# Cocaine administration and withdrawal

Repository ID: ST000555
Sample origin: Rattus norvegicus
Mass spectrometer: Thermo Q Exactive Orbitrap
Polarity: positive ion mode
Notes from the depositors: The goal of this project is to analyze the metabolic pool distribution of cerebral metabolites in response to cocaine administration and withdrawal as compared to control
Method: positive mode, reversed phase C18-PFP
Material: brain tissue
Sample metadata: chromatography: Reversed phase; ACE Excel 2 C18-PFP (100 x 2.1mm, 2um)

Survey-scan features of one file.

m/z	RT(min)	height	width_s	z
643.1	6.25	2.7e4	2	-
266.0	6.25	3.4e4	9	-
280.2	6.25	2.8e4	10	-
386.7	6.26	3.2e4	4	-
167.0	6.27	1.2e5	9	-
318.7	6.27	6.8e4	3	-
218.1	6.27	4.4e4	20	-
279.0	6.27	4.2e4	6	-
326.7	6.27	4.1e4	3	-
260.9	6.27	3.6e4	4	-
276.9	6.27	3.4e4	7	-
290.9	6.27	3.4e4	6	-
267.1	6.27	3.3e4	12	-
322.8	6.27	3.0e4	14	-
418.0	6.27	2.8e4	4	-
304.9	6.27	2.8e4	7	-
172.2	6.27	1.2e5	3	-
105.1	6.27	5.9e4	4	-
320.7	6.27	5.0e4	3	-
220.0	6.27	5.0e4	9	-
253.0	6.27	4.3e4	8	-
296.9	6.27	3.9e4	13	-
219.0	6.27	3.8e4	11	-
303.9	6.27	3.7e4	5	-
306.0	6.27	3.0e4	7	-
246.0	6.27	3.0e4	10	-
292.1	6.27	2.9e4	5	-
308.0	6.27	2.8e4	8	-
116.2	6.28	8.6e4	8	-
202.0	6.28	4.8e4	50	-
222.1	6.28	4.1e4	17	-
95.2	6.28	3.4e4	2	-
221.1	6.28	2.9e4	12	-
216.2	6.29	3.5e4	12	-
371.2	6.29	3.2e4	18	-
147.1	6.29	4.5e4	29	-
211.7	6.29	4.2e4	7	-
309.8	6.29	4.1e4	8	-
297.8	6.29	3.7e4	9	-
123.2	6.29	3.3e4	12	-
324.7	6.29	2.8e4	4	-
295.0	6.30	8.6e4	5	-
295.8	6.30	6.6e4	5	-
166.2	6.30	6.1e4	47	-
292.9	6.30	3.4e4	7	-
293.9	6.30	3.3e4	11	-
194.0	6.31	1.3e5	14	-
212.1	6.31	6.2e4	6	-
308.8	6.31	4.0e4	6	-
286.0	6.31	3.7e4	8	-
279.9	6.31	3.4e4	8	-
205.1	6.32	5.5e4	7	-
223.1	6.32	4.4e4	22	-
193.3	6.33	4.7e4	13	-
84.2	6.34	2.7e4	7	-
98.0	6.34	4.6e4	11	-
210.8	6.43	6.1e4	29	-
259.8	6.43	2.7e4	25	-
209.2	6.45	6.8e4	19	-
96.2	6.74	2.9e4	4	-
